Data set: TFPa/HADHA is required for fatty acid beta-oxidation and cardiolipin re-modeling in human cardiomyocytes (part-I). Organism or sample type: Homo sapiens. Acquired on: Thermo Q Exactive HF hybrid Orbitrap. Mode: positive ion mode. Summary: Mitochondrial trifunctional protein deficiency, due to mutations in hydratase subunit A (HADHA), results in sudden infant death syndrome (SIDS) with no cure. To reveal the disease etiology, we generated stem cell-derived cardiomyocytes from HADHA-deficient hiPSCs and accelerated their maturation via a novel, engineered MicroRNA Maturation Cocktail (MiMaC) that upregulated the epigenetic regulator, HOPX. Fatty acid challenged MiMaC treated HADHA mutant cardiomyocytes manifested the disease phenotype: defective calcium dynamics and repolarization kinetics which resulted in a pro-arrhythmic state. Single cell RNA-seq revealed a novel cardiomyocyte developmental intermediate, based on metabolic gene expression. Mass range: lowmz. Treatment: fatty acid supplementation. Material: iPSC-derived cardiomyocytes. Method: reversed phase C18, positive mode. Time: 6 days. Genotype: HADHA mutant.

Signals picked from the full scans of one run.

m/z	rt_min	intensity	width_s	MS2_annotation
149.0233	0.14	2.8e6	4	C8H5O3+
149.0233	0.18	2.6e6	4	C8H5O3+
149.0233	0.37	3.5e6	9	C8H5O3+
163.1327	0.37	2.5e6	18
162.1123	0.39	2.0e7	2	C7H16NO3+
157.1699	0.39	2.7e6	2
204.1230	0.40	8.6e6	2	C9H18NO4+
192.1594	0.40	2.4e7	2	Triisopropanolamine, C9H21NO3 [M+H]+
246.1699	0.40	5.1e6	3
239.1753	0.40	4.7e6	2
132.1018	0.40	4.2e6	2
218.1386	0.40	3.0e6	2
149.0233	0.40	2.6e6	4	C8H5O3+
170.0811	0.41	2.6e7	2	C8H11NO3 [M+H]+
139.0502	0.41	1.5e7	2
121.0396	0.41	9.5e6	2
166.0862	0.41	2.4e6	2
152.0705	0.41	2.1e6	1
123.0553	0.42	6.7e6	2
362.2534	0.44	1.8e7	2	C18H36NO6+
384.2355	0.44	6.6e6	2	C18H35NNaO6+
342.2274	0.44	5.6e6	2
340.2115	0.44	5.0e6	2	C18H30NO5+
382.2198	0.44	4.1e6	2	C18H33NNaO6+
380.2042	0.44	3.5e6	2
326.2324	0.44	2.9e6	2
298.2012	0.44	2.4e6	2
407.3114	0.44	2.3e6	2
318.2273	0.44	2.2e6	5	C16H32NO5+
324.2167	0.45	3.6e6	12	C18H30NO4+
346.2586	0.48	2.3e6	3
207.1590	0.49	9.4e6	2
283.1902	0.49	2.3e6	2
244.1906	0.50	1.3e7	2	C13H26NO3+
226.1800	0.50	1.1e7	2
289.2483	0.50	5.4e6	2
266.1725	0.50	3.3e6	2
163.1327	0.50	2.6e6	5
224.1855	0.50	2.1e6	2	C10H26NO4+
149.0233	0.50	3.3e6	6	C8H5O3+
404.2065	0.50	2.1e6	2	C22H30NO6+
187.1262	0.55	1.3e7	2
149.0233	0.58	2.8e6	3	C8H5O3+
149.0232	0.61	2.7e6	2	C8H5O3+
393.2857	0.63	1.7e9	2	C21H37N4O3+
376.2589	0.63	4.4e8	2	C21H34N3O3+
421.3167	0.63	1.5e8	2
768.5374	0.63	9.2e7	2
751.5109	0.63	2.6e7	2
491.3946	0.63	5.4e6	2
291.1935	0.63	3.8e6	2
398.2405	0.63	3.2e6	2
796.5689	0.63	2.9e6	2
463.3637	0.64	1.8e8	3
477.3794	0.64	6.7e7	2
449.3479	0.64	9.2e6	2
436.3164	0.64	3.4e6	2
773.4927	0.64	3.1e6	2
361.2353	0.64	2.6e6	2
141.0003	0.65	2.1e6	5
163.1328	0.66	2.6e6	20
344.2794	0.67	2.5e6	2
341.2798	0.70	3.4e7	2	CUDA (internal standard), C19H36N2O3 [M+H]+
428.3844	0.71	2.5e6	2	C24H50N3O3+
370.2950	0.74	6.6e6	2
278.2477	0.74	1.2e7	2	C18H32NO+
392.2542	0.74	6.0e6	1	C21H34N3O4+
341.3161	0.74	5.3e6	2
318.2402	0.74	3.8e6	2
409.2807	0.74	2.7e6	1	C21H37N4O4+
479.3590	0.74	2.2e6	1
149.0233	0.75	3.3e6	5	C8H5O3+
149.0233	0.89	2.8e6	6	C8H5O3+
286.2739	0.96	1.7e7	3
372.3106	0.96	6.4e6	3
308.2559	0.96	5.5e6	3
268.2634	0.96	4.7e6	3
149.0233	0.96	3.0e6	3	C8H5O3+
163.1328	0.96	2.4e6	6
280.2634	0.97	5.4e6	4
343.3319	0.97	2.5e6	4
416.3369	0.98	2.5e6	3	CAR 16:0;O, C23H45NO5 [M+H]+
267.1855	1.00	1.5e7	3	C18H23N2+
149.0233	1.00	3.1e6	3	C8H5O3+
296.2584	1.04	3.6e6	4	C18H34NO2+
149.0234	1.05	3.5e6	7	C8H5O3+
163.1328	1.08	2.5e6	10
398.3265	1.09	6.2e6	3	C23H44NO4 [M]+
442.3526	1.11	3.3e6	3	CAR 18:1;O, C25H47NO5 [M+H]+
296.2584	1.11	2.3e6	3	C18H34NO2+
269.2011	1.12	1.4e7	2	6PPD, C18H24N2 [M+H]+
268.1938	1.12	2.7e6	3
149.0233	1.15	3.1e6	2	C8H5O3+
300.2896	1.18	3.0e6	3
448.3419	1.19	2.6e6	3	CAR 20:4, C27H45NO4 [M+H]+
424.3419	1.22	8.6e6	3	C25H46NO4+
466.2927	1.23	9.6e6	2	LPE 17:1, C22H44NO7P [M+H]+
158.0270	1.24	5.9e6	6
149.0233	1.24	3.5e6	8	C8H5O3+
163.1328	1.24	2.5e6	4
163.1328	1.31	2.4e6	4
496.3397	1.35	9.3e6	2	LPC 16:0, C24H50NO7P [M+H]+
158.0270	1.38	5.3e6	27
149.0233	1.45	3.7e6	8	C8H5O3+
400.3419	1.46	2.7e7	3	CAR 16:0, C23H45NO4 [M+H]+
149.0233	1.47	3.8e6	5	C8H5O3+
375.3216	1.48	2.1e6	3
163.1328	1.53	2.6e6	12
510.3553	1.53	3.3e6	3
450.3576	1.56	2.1e6	3	C27H48NO4+
163.1328	1.57	2.7e6	4
149.0233	1.60	3.8e6	2	C8H5O3+
426.3575	1.61	4.0e7	2	C25H48NO4+
402.3577	1.61	2.0e6	3
163.1328	1.64	2.7e6	7
510.3553	1.68	5.0e7	3
532.3372	1.69	4.1e6	3
174.1277	1.70	5.2e6	2	2,2,4-Trimethyl-1,2-dihydroquinoline, C12H15N [M+H]+
149.0233	1.71	4.1e6	7	C8H5O3+
149.0233	1.86	5.2e6	9	C8H5O3+
163.1328	1.86	3.0e6	6
280.2634	1.87	1.3e8	3
325.3212	1.87	1.3e7	4
302.2454	1.87	1.2e7	3
559.5197	1.87	1.2e7	2	C36H67N2O2+
263.2369	1.87	7.1e6	3	C18H31O+
163.1328	1.92	3.2e6	12
149.0233	2.02	5.0e6	4	C8H5O3+
524.3709	2.08	4.7e6	3	LPC 18:0, C26H54NO7P [M+H]+
149.0233	2.13	4.9e6	6	C8H5O3+
163.1328	2.14	2.7e6	3
163.1328	2.17	2.9e6	23
428.3733	2.18	1.0e7	3
149.0234	2.22	6.1e6	6	C8H5O3+
324.2168	2.22	4.2e6	107	C18H30NO4+
256.2634	2.25	4.3e7	3	C16H34NO+
511.5197	2.25	5.8e6	2	C32H67N2O2+
149.0234	2.26	6.3e6	7	C8H5O3+
301.1410	2.38	3.9e6	44
149.0233	2.44	7.7e6	9	C8H5O3+
327.3368	2.44	4.8e6	5
282.2790	2.45	5.0e8	4	C18H36NO+
265.2525	2.45	4.8e6	4	C18H33O+
563.5509	2.45	2.0e8	3	C36H71N2O2+
304.2609	2.45	3.1e7	4
585.5329	2.45	2.5e6	4	C36H70N2NaO2+
149.0233	2.54	6.2e6	3	C8H5O3+
149.0234	2.58	6.4e6	3	C8H5O3+
149.0234	2.64	7.6e6	3	C8H5O3+
163.1328	2.67	2.8e6	14
149.0234	2.72	6.6e6	4	C8H5O3+
228.1958	2.79	8.2e6	3	C13H26NO2+
431.3841	2.79	6.2e6	3
408.3083	2.79	3.7e6	3
226.1801	2.79	2.8e6	3	C13H24NO2+
149.0233	2.80	7.5e6	7	C8H5O3+
149.0233	2.93	9.6e6	4	C8H5O3+
163.1328	2.93	2.9e6	17
228.1958	2.94	8.2e6	3	C13H26NO2+
431.3840	2.94	5.3e6	2
244.1907	2.94	2.9e6	2	C13H26NO3+
408.3083	2.95	4.8e6	2
367.2816	2.95	2.4e7	3
345.2998	2.96	2.8e6	3
301.1410	3.05	9.1e6	7
324.2169	3.05	4.1e6	37	C18H30NO4+
306.2766	3.08	4.6e6	2
284.2947	3.09	9.7e7	2
567.5823	3.09	2.1e7	2
381.2997	3.11	2.4e7	2	C23H41O4+
149.0233	3.11	1.7e7	6	C8H5O3+
163.1328	3.12	2.9e6	12
141.0004	3.12	2.5e6	59
416.3369	3.13	1.3e8	3	C23H46NO5+
421.2921	3.13	9.7e7	4
339.2893	3.13	1.1e7	2	C21H39O3+
399.3104	3.13	5.1e6	4	C23H43O5+
437.2662	3.13	2.9e6	4
479.2509	3.13	2.8e6	4
819.5956	3.13	2.6e6	3
444.3680	3.14	3.9e6	3
149.0233	3.15	1.8e7	13	C8H5O3+
310.3103	3.17	6.4e6	3
186.0581	3.24	7.9e6	12
163.1328	3.27	2.8e6	3
478.3891	3.29	2.8e6	11	C29H52NO4+
436.3419	3.29	2.4e6	11
301.1410	3.30	8.8e6	10
413.2661	3.30	5.4e6	10
503.4569	3.31	5.2e6	2	C32H59N2O2+
902.3945	3.34	2.1e8	2
885.3681	3.34	1.7e8	2
902.8956	3.34	3.5e7	2
972.4724	3.34	1.7e7	3
986.4879	3.34	5.7e6	3
225.5944	3.34	2.2e6	2
904.8683	3.35	3.4e6	3
907.3490	3.36	7.2e6	4
930.4255	3.36	5.8e6	4
163.1328	3.37	2.9e6	14
